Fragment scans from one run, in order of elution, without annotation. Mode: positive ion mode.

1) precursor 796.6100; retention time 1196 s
peak_mz;RA
184.033;100
185.027;22
186.034;7
737.504;1

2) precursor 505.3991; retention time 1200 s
peak_mz;RA
487.555;100
488.384;65
496.827;45
447.251;42
424.917;33
123.082;17
370.932;17
497.521;15
109.062;15
445.393;15
221.267;13
429.247;13
461.176;12
392.306;11

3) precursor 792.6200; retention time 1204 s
peak_mz;RA
734.625;100
612.650;100
478.397;50
262.257;44
774.797;36
664.156;30
630.729;28
184.098;26
756.666;24
757.716;21
733.543;18
614.711;17
479.450;9
651.632;9

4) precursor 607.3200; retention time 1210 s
peak_mz;RA
280.108;100
279.145;99
550.312;88
494.242;73
551.299;46
336.207;37
241.072;37
298.137;35
297.144;33
495.214;30
335.206;27
223.064;24
281.120;23
242.052;23

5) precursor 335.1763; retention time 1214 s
peak_mz;RA
279.124;100
243.177;45
271.214;39
335.177;26
223.134;20
215.133;7
281.139;7
213.165;7
277.224;6
205.001;5
279.728;5
249.231;3
193.141;3
231.246;2

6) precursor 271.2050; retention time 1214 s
peak_mz;RA
215.135;100
159.092;41
253.161;8
187.202;6
121.129;5
213.078;3
243.165;2
201.145;2
145.176;2
173.189;2
241.186;2
157.076;1
229.147;1
185.202;1

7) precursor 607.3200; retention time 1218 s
peak_mz;RA
607.322;100
280.118;50
279.114;41
281.120;22
298.128;9
223.052;9
297.125;7
344.089;6
224.055;6
551.260;6
495.197;5
336.180;5
241.063;5
494.192;5

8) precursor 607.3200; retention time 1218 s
peak_mz;RA
551.269;100
336.186;90
279.106;87
550.324;84
280.114;80
337.180;61
494.207;58
335.167;53
241.055;34
495.208;33
272.217;33
298.080;28
297.121;28
281.089;22

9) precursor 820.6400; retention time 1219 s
peak_mz;RA
184.029;100
762.663;98
782.729;97
761.590;58
783.695;26
637.563;9
803.668;6
478.503;4
504.397;4
784.590;4
802.706;3
505.490;2
651.653;2
534.428;2

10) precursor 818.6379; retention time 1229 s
peak_mz;RA
676.821;100
675.919;78
184.055;62
759.633;57
506.417;56
504.351;51
677.510;43
505.353;37
665.959;20
526.427;19
507.470;17
527.467;16
678.120;13
760.689;13

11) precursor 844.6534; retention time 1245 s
peak_mz;RA
786.659;100
808.670;71
809.715;44
785.684;36
502.433;34
661.611;14
506.382;13
810.668;10
784.736;8
826.616;5
733.555;4
815.510;4
184.064;4
660.971;4

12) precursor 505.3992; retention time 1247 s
peak_mz;RA
447.374;100
487.438;44
497.236;20
445.445;13
488.407;12
446.444;10
469.369;10
311.377;8
375.185;6
429.383;5
486.569;5
235.238;5
417.481;5
502.521;4

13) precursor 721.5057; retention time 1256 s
peak_mz;RA
703.584;100
184.019;88
663.575;86
283.345;50
597.568;46
685.361;43
689.500;32
591.418;32
596.712;31
623.569;30
704.549;28
665.386;27
574.451;26
284.174;26

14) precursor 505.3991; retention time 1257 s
peak_mz;RA
487.458;100
497.198;93
488.293;58
447.283;35
445.331;30
469.444;24
281.125;16
297.162;15
420.973;13
361.072;13
446.432;12
227.167;12
449.420;11
484.181;11

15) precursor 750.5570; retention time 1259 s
peak_mz;RA
184.073;100
185.077;17
186.078;7
146.983;3
551.323;2
306.234;2
598.084;1
119.107;1
432.710;1
647.161;1
481.277;1
164.044;1
598.952;1
540.017;1

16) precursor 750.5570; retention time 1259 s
peak_mz;RA
184.033;100
626.574;36
185.042;30
625.611;23
663.356;21
693.076;5
483.727;5
496.663;4
691.829;3
732.576;3
664.230;3
690.476;3
702.349;3
715.587;2

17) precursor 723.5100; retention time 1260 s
peak_mz;RA
664.546;100
663.473;49
599.686;23
705.664;22
706.598;15
608.496;8
704.715;6
184.106;6
598.584;4
665.493;4
607.541;3
666.681;2
667.536;2
649.453;2

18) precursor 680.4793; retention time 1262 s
peak_mz;RA
557.594;100
535.493;76
663.563;50
662.583;22
624.458;15
279.318;13
645.374;12
620.560;9
623.613;7
652.848;6
480.388;6
585.076;6
568.480;6
207.758;4

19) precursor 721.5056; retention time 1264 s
peak_mz;RA
184.073;100
185.077;36
186.077;26
282.812;7
651.709;6
495.238;6
106.139;6
351.785;6
488.072;5

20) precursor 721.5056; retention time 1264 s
peak_mz;RA
184.106;100
721.510;41
185.142;26
186.122;23
480.512;13
664.474;6
479.526;4
371.264;4
481.427;4
187.240;4
453.325;3
365.159;3
575.396;3
427.389;3

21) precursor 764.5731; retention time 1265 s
peak_mz;RA
102.128;100
184.073;16
185.077;4
746.425;4
495.249;2
186.078;2
338.829;1
268.943;1
697.999;1
228.079;1
166.058;1
226.183;1
390.264;1
90.038;1

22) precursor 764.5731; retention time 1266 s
peak_mz;RA
746.478;100
184.120;77
747.466;58
706.617;37
663.537;33
723.259;26
755.266;23
748.547;21
728.398;19
704.685;19
734.454;18
602.258;18
186.006;17
735.065;16

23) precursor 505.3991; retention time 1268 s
peak_mz;RA
488.246;100
497.009;88
487.301;88
447.245;40
405.134;31
446.431;26
445.267;21
476.847;18
235.196;17
362.340;15
469.407;13
329.296;13
461.244;13
459.371;12

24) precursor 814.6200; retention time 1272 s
peak_mz;RA
184.027;100
185.034;23
186.026;7
525.395;1
796.670;1
529.432;1

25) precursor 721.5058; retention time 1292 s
peak_mz;RA
184.073;100
185.077;12
125.000;2
628.186;1
104.142;1
337.098;1
179.899;1
311.836;1
468.217;1
286.349;1
125.107;1

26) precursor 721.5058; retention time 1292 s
peak_mz;RA
721.509;100
184.042;47
661.465;11
663.496;8
704.667;7
703.587;6
636.292;6
685.588;4
702.883;4
185.124;4
575.580;3
605.333;3
633.013;3
645.017;2

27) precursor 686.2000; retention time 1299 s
peak_mz;RA
431.080;100
429.103;40
430.087;35
357.044;13
355.071;12
343.024;9
341.022;8
356.044;7
342.021;4
669.563;4
447.100;2
281.030;2
221.059;2
653.233;2

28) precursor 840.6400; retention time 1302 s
peak_mz;RA
184.040;100
185.047;20
186.010;6
782.609;3
793.669;2
525.483;2
555.469;2
822.655;1

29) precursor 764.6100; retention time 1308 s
peak_mz;RA
184.054;100
185.061;24
186.020;8
525.487;1
746.637;1

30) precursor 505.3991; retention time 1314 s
peak_mz;RA
447.297;100
496.941;56
487.384;47
488.350;42
446.280;30
445.341;17
267.070;11
318.251;8
473.352;7
311.256;7
169.161;6
449.415;5
389.325;5
136.034;5

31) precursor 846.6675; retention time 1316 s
peak_mz;RA
788.701;100
810.713;45
787.689;34
504.397;28
811.735;23
184.135;11
506.473;10
786.601;8
812.866;6
684.768;4
828.782;4
817.381;4
829.843;4
785.281;4

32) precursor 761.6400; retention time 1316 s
peak_mz;RA
184.024;100
185.008;19
742.624;14
743.606;6
186.008;2

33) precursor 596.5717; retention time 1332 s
peak_mz;RA
578.785;100
579.539;93
467.240;88
523.348;84
538.463;42
577.615;29
536.344;27
537.482;26
411.293;26
355.296;23
511.324;21
312.239;19
520.408;16
383.422;16

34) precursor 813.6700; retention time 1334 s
peak_mz;RA
184.095;100
795.746;33
185.044;28
796.711;15
813.666;14
186.045;12
754.618;3
753.577;2
790.983;1
689.592;1
755.678;1
805.226;1

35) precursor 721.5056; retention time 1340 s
peak_mz;RA
184.073;100
185.077;17
611.440;12
660.529;10
638.762;10
235.146;10
580.666;10
178.940;9
659.111;9
690.450;8
97.901;8

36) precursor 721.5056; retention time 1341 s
peak_mz;RA
703.683;100
661.501;94
636.523;77
663.508;70
704.610;69
665.472;49
702.692;47
184.073;45
684.821;27
685.647;26
591.297;25
683.576;20
658.933;20
621.308;19

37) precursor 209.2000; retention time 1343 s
peak_mz;RA
191.089;100
149.033;71
182.203;68
167.192;54
139.116;34
153.153;10
100.107;10
181.169;7
151.145;4
173.180;3
190.033;3
113.090;2
177.205;2
182.914;1

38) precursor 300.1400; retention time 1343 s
peak_mz;RA
283.290;100
282.169;49
200.148;17
258.242;14
151.083;14
114.133;13
241.054;12
253.208;11
245.029;8
264.129;8
212.181;7
259.137;7
254.291;7
265.268;6

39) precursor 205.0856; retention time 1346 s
peak_mz;RA
205.086;100
177.089;5

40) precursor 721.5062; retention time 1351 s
peak_mz;RA
184.073;100
307.917;11
121.111;11
308.148;11
319.267;11
359.153;10
337.783;10
230.053;10
550.475;9
220.770;9
161.170;9
560.703;9
216.791;9
234.227;8

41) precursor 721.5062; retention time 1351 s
peak_mz;RA
661.427;100
703.620;78
663.234;67
704.580;51
685.247;46
184.139;32
636.426;31
254.256;29
647.317;27
676.627;23
591.480;20
421.433;20
702.668;20
633.434;19

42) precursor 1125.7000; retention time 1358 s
peak_mz;RA
1011.558;100
955.528;86
1067.602;42
899.521;26
1107.562;12
841.451;8
1040.773;7
1108.904;5
1005.864;5
1065.797;5
771.406;5
843.491;3
1012.676;3
954.312;3

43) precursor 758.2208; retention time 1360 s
peak_mz;RA
281.051;100
341.018;71
299.062;57
149.045;53
415.037;51
221.085;48
359.029;44
355.070;42
225.043;23
147.066;20
429.089;17
344.976;13
239.095;12
326.966;11

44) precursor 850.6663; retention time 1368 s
peak_mz;RA
184.040;100
311.275;14
312.281;12
283.207;11
284.233;8
790.618;4
791.652;3
564.418;3
832.703;2
313.246;1
667.589;1

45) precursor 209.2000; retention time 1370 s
peak_mz;RA
191.023;100
149.031;79
182.190;55
167.059;37
139.113;31
166.188;9
181.214;7
151.161;5
163.105;4
113.039;2
122.994;2
165.094;2
68.992;2
173.152;1

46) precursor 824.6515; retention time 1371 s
peak_mz;RA
184.058;100
764.663;12
765.627;12
768.634;10
641.630;1
538.426;1
806.756;1
763.728;1
683.642;1

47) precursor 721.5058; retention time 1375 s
peak_mz;RA
184.073;100
631.358;29
654.763;28
465.072;27
673.359;27
161.061;26
662.357;25
528.233;25
480.048;25
271.215;25
193.045;24
415.357;24
477.847;24
388.075;23

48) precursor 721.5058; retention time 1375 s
peak_mz;RA
721.504;100
703.522;11
663.372;8
661.478;6
704.598;5
636.272;5
685.594;5
702.501;4
665.520;3
691.538;3
184.016;2
619.367;2
660.827;2
591.377;2

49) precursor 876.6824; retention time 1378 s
peak_mz;RA
183.999;100
876.693;15
590.500;5
858.859;2
693.515;2
816.637;2
818.824;2
841.629;2
311.304;2
840.363;1
859.734;1
857.942;1
312.315;1
817.649;1

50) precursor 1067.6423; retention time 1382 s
peak_mz;RA
955.517;100
899.456;89
843.391;78
1011.577;20
787.329;16
1049.579;6
223.221;5
787.611;5
329.192;5
671.673;5
735.988;4
166.938;4

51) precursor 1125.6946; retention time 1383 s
peak_mz;RA
1067.766;100
1089.951;17
1107.003;12
772.552;10
835.816;10
1075.282;9
1040.633;8
1076.395;8
837.359;7
1008.188;6
1065.783;6
1108.123;5
943.742;5
1077.186;4

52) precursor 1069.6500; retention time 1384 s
peak_mz;RA
957.524;100
901.463;91
845.400;67
844.398;40
900.460;34
956.524;25
1013.590;18
789.337;12
788.335;10
843.392;5
899.456;4
1012.583;3
787.314;2

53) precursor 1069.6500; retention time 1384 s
peak_mz;RA
1013.622;100
1012.886;21
957.550;14
956.658;5

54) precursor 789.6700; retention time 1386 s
peak_mz;RA
184.035;100
185.013;26
771.646;23
186.038;8
733.253;8
732.390;1

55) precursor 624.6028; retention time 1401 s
peak_mz;RA
606.572;100
566.603;65
616.156;53
313.384;46
588.494;46
564.436;42
568.463;35
607.535;34
594.756;27
368.323;26
615.331;23
211.038;22
358.301;21
565.490;20

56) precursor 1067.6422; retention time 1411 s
peak_mz;RA
955.517;100
899.455;21
1011.580;18
843.395;4

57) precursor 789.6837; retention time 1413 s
peak_mz;RA
184.036;100
771.716;11
729.466;1

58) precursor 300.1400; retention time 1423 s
peak_mz;RA
283.151;100
282.102;56
254.273;32
265.122;21
242.175;19
240.975;17
240.066;16
259.735;14
268.181;13
245.064;11
170.172;10
205.066;10
258.155;10
226.289;10

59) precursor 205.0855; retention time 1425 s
peak_mz;RA
205.086;100
159.117;5

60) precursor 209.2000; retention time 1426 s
peak_mz;RA
191.116;100
149.004;84
182.221;74
167.094;58
100.105;20
152.194;11
153.102;11
166.208;6
163.192;5
151.177;4
111.122;3
192.092;2
193.166;2
109.128;2

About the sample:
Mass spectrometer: LTQ Velos ETD
Sample: method: lipidomics LC-MS/MS positive mode; run type: pooled QC
Dataset: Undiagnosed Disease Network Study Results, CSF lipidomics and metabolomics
